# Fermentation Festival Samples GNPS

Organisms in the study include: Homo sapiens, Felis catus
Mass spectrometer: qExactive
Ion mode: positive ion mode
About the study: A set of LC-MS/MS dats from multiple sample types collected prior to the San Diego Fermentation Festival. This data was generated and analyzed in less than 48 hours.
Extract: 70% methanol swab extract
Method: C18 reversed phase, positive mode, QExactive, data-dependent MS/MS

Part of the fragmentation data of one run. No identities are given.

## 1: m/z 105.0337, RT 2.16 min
103.0546 = 29, 105.0338 = 999

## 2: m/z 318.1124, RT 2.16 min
129.0513 = 481, 131.0700 = 56, 146.0452 = 173, 147.0585 = 188
160.0607 = 954, 183.1010 = 68, 184.0971 = 114, 188.0707 = 75
204.0925 = 999, 205.1225 = 58, 223.1325 = 124, 237.1483 = 165
247.1326 = 131, 259.1110 = 169, 260.1177 = 69, 265.1428 = 395
283.1532 = 153, 292.0900 = 66

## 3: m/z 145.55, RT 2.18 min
103.9558 = 34, 104.0089 = 49, 112.1122 = 34, 118.0653 = 120
121.9662 = 154, 122.0193 = 999, 125.0360 = 21, 143.0019 = 68

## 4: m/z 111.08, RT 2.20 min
111.0444 = 296, 111.0807 = 999

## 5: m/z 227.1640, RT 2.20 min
107.0858 = 170, 109.1014 = 999, 121.0285 = 340, 121.1012 = 178
123.0805 = 625, 125.0961 = 273, 127.0754 = 143, 127.1118 = 381
133.1012 = 244, 135.0804 = 127, 149.1324 = 232, 151.1116 = 691
165.0545 = 148, 167.1426 = 130, 169.1222 = 117, 173.1324 = 251
191.1429 = 248, 209.1535 = 440

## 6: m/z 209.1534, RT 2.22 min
105.0701 = 149, 107.0859 = 225, 109.0651 = 250, 109.1015 = 261
121.1013 = 176, 123.0806 = 999, 125.0962 = 250, 133.1012 = 431
135.0805 = 171, 149.0596 = 170, 149.0961 = 155, 149.1326 = 207
151.1116 = 786, 153.0908 = 230, 173.1322 = 210, 177.0548 = 156
191.1431 = 216, 209.1534 = 356

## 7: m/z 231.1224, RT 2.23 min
107.0858 = 139, 111.0807 = 827, 121.0647 = 56, 121.1012 = 448
129.0910 = 164, 131.0852 = 125, 139.0752 = 205, 139.1116 = 96
149.0959 = 251, 157.0858 = 738, 167.1066 = 286, 173.0950 = 49
175.0963 = 999, 177.0903 = 65, 185.1173 = 69, 195.1017 = 69
213.1117 = 620, 231.1216 = 559

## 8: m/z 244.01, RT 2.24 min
101.0597 = 20, 105.0338 = 632, 116.9664 = 88, 139.9821 = 61
167.1057 = 21, 183.1013 = 58, 191.1067 = 40, 202.9812 = 59
208.1042 = 35, 209.1169 = 24, 220.9922 = 999, 244.0083 = 354

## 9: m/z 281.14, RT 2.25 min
105.0336 = 42, 109.0650 = 42, 116.9663 = 553, 139.0363 = 37
139.9820 = 194, 159.0805 = 39, 165.0896 = 67, 168.9975 = 64
177.0911 = 38, 178.9817 = 51, 191.0180 = 482, 192.9973 = 183
214.0338 = 999, 217.0748 = 45, 258.0241 = 66, 263.0909 = 64
263.1254 = 121, 263.1641 = 38

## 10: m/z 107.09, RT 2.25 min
103.0547 = 20, 105.0450 = 83, 105.0702 = 999

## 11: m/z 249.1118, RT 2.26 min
129.0698 = 57, 131.0855 = 104, 141.0697 = 27, 143.0854 = 27
145.0646 = 28, 157.0647 = 57, 159.0803 = 244, 161.0958 = 100
171.0800 = 51, 187.0752 = 223, 189.0909 = 130, 199.0752 = 43
204.0779 = 126, 216.0777 = 40, 219.1002 = 27, 221.1169 = 53
231.1012 = 108, 249.1117 = 999

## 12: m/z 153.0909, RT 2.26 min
105.0702 = 35, 107.0494 = 71, 107.0858 = 864, 109.0650 = 207
109.1016 = 261, 111.0443 = 177, 111.0806 = 604, 111.9684 = 98
115.0546 = 23, 117.0700 = 137, 118.9545 = 27, 121.0284 = 286
125.0597 = 124, 125.0961 = 495, 135.0441 = 33, 135.0803 = 678
135.1166 = 301, 153.0908 = 999

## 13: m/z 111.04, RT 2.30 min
111.0442 = 395, 111.0807 = 999

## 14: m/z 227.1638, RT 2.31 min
107.0858 = 159, 109.1014 = 999, 111.0806 = 82, 119.0855 = 83
121.1013 = 155, 123.0805 = 561, 125.0961 = 253, 127.0754 = 120
127.1117 = 311, 133.1011 = 214, 135.0804 = 95, 149.1324 = 196
151.1115 = 685, 167.1427 = 102, 169.1221 = 108, 173.1322 = 204
191.1427 = 253, 209.1534 = 373

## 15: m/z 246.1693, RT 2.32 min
105.0340 = 21, 121.0648 = 56, 123.0806 = 100, 125.0597 = 227
125.0961 = 37, 126.0996 = 84, 147.1167 = 35, 165.1273 = 132
175.1125 = 63, 183.1383 = 126, 189.1121 = 21, 190.1150 = 40
193.1222 = 636, 211.1326 = 999

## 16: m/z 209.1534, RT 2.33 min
105.0701 = 205, 107.0858 = 280, 109.0650 = 394, 109.1015 = 277
121.1012 = 241, 123.0805 = 999, 125.0961 = 240, 133.1011 = 514
135.0802 = 196, 149.0959 = 208, 149.1324 = 259, 151.0755 = 269
151.1116 = 913, 153.0910 = 207, 173.1323 = 274, 191.1063 = 224
191.1428 = 265, 209.1533 = 396

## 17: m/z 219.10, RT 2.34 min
105.0338 = 96, 129.0698 = 92, 131.0856 = 214, 141.0696 = 115
157.0647 = 133, 158.0722 = 43, 159.0802 = 260, 163.0276 = 47
169.0641 = 103, 174.0672 = 291, 175.0754 = 105, 186.0672 = 85
187.0755 = 44, 189.0907 = 999, 191.1063 = 70, 195.9430 = 128
201.0908 = 400, 219.1011 = 996

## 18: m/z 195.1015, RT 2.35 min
105.0702 = 103, 107.0494 = 857, 107.0858 = 154, 109.0651 = 158
119.0854 = 91, 121.1011 = 123, 131.0854 = 85, 135.0805 = 467
135.1166 = 178, 137.0958 = 159, 149.0960 = 140, 159.1167 = 97
163.0751 = 649, 167.0701 = 588, 177.0546 = 132, 177.0906 = 137
177.1272 = 132, 195.1016 = 999

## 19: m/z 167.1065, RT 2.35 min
102.9708 = 54, 105.0338 = 999, 105.0699 = 40, 107.0495 = 33
107.0858 = 285, 109.0650 = 121, 121.1013 = 278, 123.0443 = 36
123.0806 = 40, 125.0962 = 67, 131.0852 = 62, 139.1117 = 58
143.9742 = 49, 149.0459 = 42, 149.0587 = 54, 149.0960 = 228
149.1323 = 76, 167.1064 = 249

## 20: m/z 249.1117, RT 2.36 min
129.0700 = 55, 131.0856 = 97, 143.0856 = 29, 144.0571 = 24
145.0647 = 25, 157.0647 = 61, 159.0803 = 270, 161.0959 = 88
171.0802 = 55, 173.0597 = 30, 187.0752 = 257, 189.0908 = 150
199.0750 = 40, 204.0779 = 129, 216.0777 = 39, 221.1170 = 53
231.1013 = 111, 249.1118 = 999

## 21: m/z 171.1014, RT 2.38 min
101.0600 = 33, 101.0964 = 58, 105.0700 = 40, 107.0858 = 709
109.0650 = 35, 111.0443 = 37, 111.0807 = 107, 117.0700 = 36
125.0961 = 999, 135.0805 = 132, 135.1169 = 36, 139.0389 = 21
153.0906 = 83, 171.0994 = 83

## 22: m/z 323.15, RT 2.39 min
107.0859 = 7, 109.0651 = 7, 123.0421 = 15, 123.0807 = 8
125.0597 = 6, 125.0961 = 7, 135.0800 = 14, 153.0910 = 7
165.0907 = 5, 167.0689 = 7, 167.1057 = 6, 235.1336 = 6
261.1465 = 5, 263.1268 = 6, 305.1355 = 207, 305.1719 = 16
323.1465 = 999

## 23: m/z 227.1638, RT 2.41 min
107.0858 = 125, 109.1014 = 999, 119.0855 = 73, 121.1013 = 138
123.0805 = 438, 125.0961 = 276, 127.0754 = 97, 127.1117 = 328
133.1010 = 222, 135.0804 = 71, 137.0962 = 62, 149.1324 = 207
151.1116 = 621, 167.1427 = 104, 169.1220 = 109, 173.1323 = 165
191.1427 = 222, 209.1534 = 397

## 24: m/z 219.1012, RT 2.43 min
105.0337 = 69, 129.0699 = 88, 131.0854 = 190, 141.0697 = 99
157.0646 = 129, 158.0724 = 41, 159.0803 = 296, 161.0962 = 27
169.0644 = 105, 170.0723 = 38, 174.0673 = 290, 175.0752 = 82
186.0673 = 77, 187.0753 = 79, 189.0908 = 999, 191.1064 = 72
201.0908 = 375, 219.1013 = 917

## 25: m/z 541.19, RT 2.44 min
151.0389 = 342, 181.0492 = 87, 181.0860 = 41, 193.0850 = 32
217.0838 = 41, 234.0860 = 22, 235.0936 = 54, 267.0838 = 39
329.0840 = 231, 397.1461 = 69, 479.1880 = 255, 481.1675 = 134
523.1932 = 28, 523.2719 = 999, 541.1884 = 889

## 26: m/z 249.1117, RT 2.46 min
129.0698 = 76, 131.0855 = 90, 144.0568 = 16, 157.0645 = 46
159.0802 = 255, 161.0958 = 80, 170.0729 = 23, 171.0803 = 49
173.0598 = 17, 187.0753 = 293, 189.0906 = 145, 199.0747 = 45
204.0780 = 142, 216.0776 = 41, 219.1012 = 32, 221.1169 = 41
231.1018 = 116, 249.1117 = 999

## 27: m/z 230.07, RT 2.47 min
105.0338 = 999, 106.0369 = 28, 119.0019 = 27, 141.0907 = 46
145.0172 = 58, 149.0596 = 154, 163.0276 = 293, 179.0011 = 71
181.0381 = 62, 197.0118 = 353, 207.0536 = 128, 215.0223 = 136

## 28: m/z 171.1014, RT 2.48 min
101.0967 = 83, 107.0858 = 699, 109.0651 = 33, 109.1014 = 51
111.0444 = 21, 111.0806 = 94, 117.0701 = 63, 125.0962 = 999
135.0803 = 112, 135.1167 = 40, 153.0908 = 62, 153.1267 = 37
171.0999 = 55

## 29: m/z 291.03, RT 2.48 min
105.0338 = 253, 105.0703 = 20, 116.9662 = 57, 149.0594 = 41
202.9808 = 31, 204.9967 = 25, 210.1568 = 30, 220.9921 = 387
247.0077 = 999, 261.0232 = 86, 273.0232 = 519, 291.0338 = 474

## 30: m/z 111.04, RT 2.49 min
111.0443 = 360, 111.0806 = 999, 111.1083 = 38, 111.1165 = 27
